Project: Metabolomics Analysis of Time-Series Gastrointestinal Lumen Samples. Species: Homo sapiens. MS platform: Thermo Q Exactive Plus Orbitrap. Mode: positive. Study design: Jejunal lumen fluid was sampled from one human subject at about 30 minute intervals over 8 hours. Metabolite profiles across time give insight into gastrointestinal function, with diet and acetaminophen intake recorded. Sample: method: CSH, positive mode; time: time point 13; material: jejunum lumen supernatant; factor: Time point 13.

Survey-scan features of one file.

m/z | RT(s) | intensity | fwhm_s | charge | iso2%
412.344 | 88 | 1.9e5 | 5 | - | -
515.816 | 88 | 1.6e5 | 4 | - | -
544.340 | 89 | 6.9e5 | 4 | 1 | -
550.361 | 89 | 2.5e5 | 2 | - | -
302.307 | 89 | 8.1e5 | 3 | 1 | -
476.276 | 89 | 4.3e5 | 3 | - | -
279.233 | 89 | 3.7e5 | 4 | - | -
498.259 | 89 | 2.3e5 | 3 | - | -
350.255 | 89 | 1.9e5 | 8 | - | -
576.283 | 89 | 1.5e5 | 2 | - | -
297.244 | 90 | 3.2e5 | 6 | - | -
510.277 | 90 | 3.2e5 | 2 | 1 | -
342.302 | 90 | 2.9e5 | 4 | 1 | -
324.289 | 90 | 1.6e5 | 3 | - | -
480.310 | 90 | 2.2e5 | 3 | - | -
460.271 | 90 | 1.3e5 | 8 | - | -
350.292 | 90 | 1.2e5 | 2 | - | -
329.212 | 91 | 1.6e5 | 2 | - | -
196.162 | 91 | 1.5e5 | 6 | - | -
562.398 | 91 | 5.8e5 | 3 | 1 | -
263.238 | 91 | 4.9e5 | 3 | - | -
555.295 | 91 | 2.8e5 | 3 | 1 | -
337.275 | 91 | 2.2e5 | 4 | - | -
517.339 | 91 | 1.7e5 | 2 | - | -
607.309 | 91 | 1.6e5 | 2 | - | -
435.273 | 91 | 1.5e5 | 5 | - | -
214.958 | 91 | 1.3e5 | 5 | - | -
214.071 | 92 | 1.7e5 | 7 | - | -
213.229 | 92 | 1.2e5 | 3 | - | -
245.228 | 92 | 1.4e5 | 3 | - | -
515.321 | 93 | 4.3e5 | 3 | 1 | -
401.291 | 93 | 1.5e5 | 3 | - | -
542.428 | 93 | 1.4e5 | 3 | - | -
330.338 | 94 | 2.7e5 | 3 | - | -
170.118 | 94 | 2.4e5 | 3 | - | -
583.327 | 94 | 2.2e5 | 3 | - | -
172.134 | 94 | 1.8e5 | 3 | - | -
214.113 | 94 | 1.3e5 | 9 | - | -
357.301 | 94 | 6.4e5 | 3 | 1 | -
403.234 | 94 | 5.5e5 | 3 | 1 | -
139.124 | 94 | 5.5e5 | 13 | 1 | -
425.216 | 94 | 4.7e5 | 3 | 1 | -
352.247 | 94 | 4.3e5 | 3 | 1 | -
374.303 | 94 | 2.8e5 | 3 | 1 | -
601.337 | 94 | 2.3e5 | 3 | 1 | -
454.376 | 94 | 2.2e5 | 3 | - | -
410.349 | 94 | 2.1e5 | 2 | - | -
417.370 | 94 | 2.0e5 | 2 | - | -
498.401 | 94 | 1.7e5 | 3 | - | -
339.291 | 94 | 1.6e5 | 3 | - | -
771.378 | 94 | 1.6e5 | 2 | - | -
196.160 | 94 | 1.6e5 | 6 | - | -
726.466 | 94 | 1.4e5 | 3 | - | -
431.386 | 94 | 1.3e5 | 2 | - | -
490.339 | 94 | 1.3e5 | 2 | - | -
388.319 | 94 | 1.2e5 | 1 | - | -
400.334 | 94 | 1.2e5 | 2 | - | -
265.254 | 95 | 1.5e5 | 3 | - | -
522.139 | 95 | 1.3e5 | 4 | - | -
1224.740 | 95 | 1.2e5 | 2 | - | -
196.180 | 95 | 1.6e5 | 18 | - | -
130.587 | 96 | 6.4e5 | 4 | - | -
130.590 | 96 | 4.2e5 | 4 | - | -
560.313 | 96 | 4.1e5 | 3 | 1 | -
1065.690 | 96 | 2.4e5 | 2 | 1 | -
522.580 | 96 | 1.9e5 | 2 | - | -
130.838 | 96 | 1.7e5 | 4 | - | -
680.315 | 96 | 1.6e5 | 3 | - | -
635.459 | 96 | 1.3e5 | 4 | - | -
135.102 | 96 | 6.8e5 | 9 | - | -
612.327 | 96 | 5.0e5 | 4 | 1 | -
606.310 | 96 | 2.4e5 | 3 | - | -
380.260 | 96 | 2.0e5 | 2 | - | -
602.298 | 96 | 1.8e5 | 3 | - | -
180.160 | 96 | 1.6e5 | 3 | - | -
678.482 | 96 | 1.2e5 | 3 | - | -
142.004 | 97 | 3.4e5 | 67 | - | -
634.455 | 97 | 3.1e5 | 4 | - | -
530.408 | 97 | 8.7e5 | 4 | 1 | -
366.338 | 97 | 7.4e5 | 3 | 1 | -
424.344 | 97 | 4.2e5 | 3 | - | -
410.364 | 97 | 4.0e5 | 3 | - | -
507.331 | 97 | 2.8e5 | 3 | - | -
640.465 | 97 | 2.7e5 | 1 | - | -
340.286 | 97 | 2.6e5 | 4 | - | -
411.324 | 97 | 1.9e5 | 5 | - | -
291.233 | 97 | 1.7e5 | 3 | - | -
514.412 | 97 | 1.6e5 | 3 | - | -
382.333 | 97 | 1.5e5 | 2 | - | -
384.312 | 98 | 7.5e5 | 3 | 1 | -
347.200 | 98 | 3.9e5 | 3 | - | -
639.462 | 98 | 3.2e5 | 3 | - | -
396.349 | 98 | 2.8e5 | 3 | - | -
125.592 | 98 | 1.2e5 | 3 | - | -
165.092 | 98 | 6.2e5 | 3 | - | -
214.030 | 98 | 4.5e5 | 8 | - | -
214.145 | 98 | 4.0e5 | 9 | - | -
528.428 | 98 | 3.9e5 | 5 | 1 | -
391.226 | 98 | 3.2e5 | 2 | - | -
598.382 | 98 | 2.7e5 | 3 | - | -
147.081 | 98 | 1.7e5 | 3 | - | -
470.385 | 99 | 6.7e5 | 3 | 1 | -
548.373 | 99 | 5.0e5 | 3 | 1 | -
428.338 | 99 | 3.9e5 | 3 | - | -
488.387 | 99 | 3.2e5 | 3 | - | -
412.344 | 99 | 2.0e5 | 3 | - | -
526.316 | 99 | 7.7e5 | 6 | 1 | -
214.103 | 99 | 7.5e5 | 23 | - | -
214.034 | 99 | 5.6e5 | 17 | - | -
480.346 | 99 | 3.6e5 | 4 | - | -
224.202 | 99 | 2.7e5 | 2 | - | -
187.058 | 99 | 2.1e5 | 22 | - | -
542.444 | 99 | 1.7e5 | 4 | - | -
172.134 | 101 | 3.3e5 | 3 | - | -
216.924 | 101 | 1.3e5 | 8 | - | -
374.303 | 101 | 1.2e5 | 2 | - | -
417.370 | 101 | 1.2e5 | 2 | - | -
438.300 | 102 | 6.1e5 | 4 | 1 | -
352.247 | 102 | 3.2e5 | 3 | - | -
188.129 | 102 | 1.5e5 | 2 | - | -
515.321 | 102 | 2.1e5 | 3 | - | -
198.179 | 103 | 1.9e5 | 2 | - | -
482.362 | 103 | 4.5e5 | 4 | 1 | -
278.894 | 103 | 2.1e5 | 11 | - | -
491.294 | 104 | 2.1e5 | 3 | 1 | -
284.332 | 104 | 5.8e5 | 3 | 1 | -
214.110 | 104 | 2.1e5 | 14 | - | -
214.035 | 105 | 5.0e5 | 6 | 1 | -
198.196 | 105 | 1.2e5 | 6 | - | -
346.882 | 105 | 1.2e5 | 7 | - | -
474.381 | 106 | 2.3e5 | 4 | 1 | -
198.197 | 106 | 1.3e5 | 39 | - | -
548.373 | 107 | 5.2e5 | 3 | 1 | -
500.397 | 107 | 1.4e5 | 3 | - | -
668.315 | 108 | 1.5e5 | 4 | - | -
127.838 | 108 | 1.5e5 | 4 | - | -
366.301 | 108 | 1.4e5 | 4 | - | -
448.341 | 108 | 1.3e5 | 2 | - | -
303.233 | 108 | 1.2e5 | 3 | - | -
135.102 | 108 | 5.7e5 | 3 | - | -
127.587 | 108 | 4.9e5 | 4 | - | -
127.590 | 108 | 3.2e5 | 4 | - | -
548.315 | 108 | 2.4e5 | 3 | - | -
594.310 | 108 | 1.7e5 | 4 | - | -
196.181 | 108 | 1.7e5 | 14 | - | -
600.327 | 108 | 4.3e5 | 4 | 1 | -
214.032 | 108 | 4.3e5 | 4 | - | -
513.320 | 108 | 1.4e5 | 3 | - | -
590.298 | 108 | 1.3e5 | 4 | - | -
510.143 | 108 | 1.2e5 | 4 | - | -
304.301 | 109 | 2.9e5 | 3 | - | -
411.396 | 109 | 1.7e5 | 2 | - | -
425.412 | 109 | 1.6e5 | 2 | 1 | -
368.329 | 109 | 3.7e5 | 3 | 1 | -
144.983 | 109 | 2.3e5 | 35 | - | -
382.344 | 109 | 1.5e5 | 3 | - | -
214.068 | 110 | 1.2e5 | 7 | - | -
468.311 | 110 | 3.2e5 | 3 | 1 | -
298.348 | 111 | 4.5e5 | 3 | 1 | -
214.151 | 111 | 3.5e5 | 2 | - | -
313.275 | 111 | 1.2e5 | 2 | - | -
515.321 | 112 | 6.4e5 | 3 | 1 | -
340.286 | 112 | 3.1e5 | 5 | 1 | -
331.286 | 112 | 2.2e5 | 3 | 1 | -
345.241 | 112 | 2.2e5 | 6 | - | -
472.365 | 112 | 7.0e5 | 7 | 1 | -
464.315 | 113 | 2.3e5 | 4 | 1 | -
411.312 | 113 | 1.8e5 | 3 | - | -
688.524 | 113 | 1.2e5 | 3 | - | -
412.344 | 113 | 8.7e5 | 7 | 1 | -
339.291 | 113 | 6.6e5 | 3 | 1 | 10
372.349 | 113 | 6.0e5 | 3 | 1 | -
456.370 | 113 | 4.4e5 | 6 | 1 | -
265.254 | 113 | 4.1e5 | 3 | 1 | -
557.311 | 113 | 3.6e5 | 3 | 1 | -
519.355 | 113 | 3.3e5 | 3 | 1 | -
368.317 | 113 | 3.0e5 | 6 | 1 | -
508.379 | 113 | 2.9e5 | 5 | 1 | -
516.392 | 113 | 2.4e5 | 6 | 1 | -
644.497 | 113 | 2.2e5 | 3 | - | -
501.344 | 113 | 2.0e5 | 3 | - | -
603.308 | 113 | 1.2e5 | 3 | - | -
139.124 | 114 | 5.0e5 | 2 | - | -
198.178 | 114 | 2.8e5 | 20 | - | -
609.325 | 114 | 2.6e5 | 3 | 1 | -
389.268 | 114 | 1.7e5 | 7 | - | -
196.179 | 114 | 1.7e5 | 33 | - | -
460.271 | 114 | 1.6e5 | 48 | 1 | -
600.471 | 114 | 2.8e5 | 3 | 1 | -
251.048 | 114 | 2.0e5 | 3 | - | -
556.444 | 115 | 3.5e5 | 3 | 1 | -
408.231 | 115 | 2.0e5 | 3 | - | -
135.081 | 115 | 1.4e5 | 3 | - | -
196.162 | 115 | 1.4e5 | 15 | - | -
512.418 | 115 | 4.0e5 | 3 | 1 | -
214.037 | 115 | 3.1e5 | 8 | - | -
214.146 | 115 | 4.7e5 | 5 | - | -
404.339 | 115 | 1.3e5 | 2 | - | -
468.391 | 116 | 4.5e5 | 3 | 1 | -
399.396 | 116 | 1.5e5 | 3 | - | -
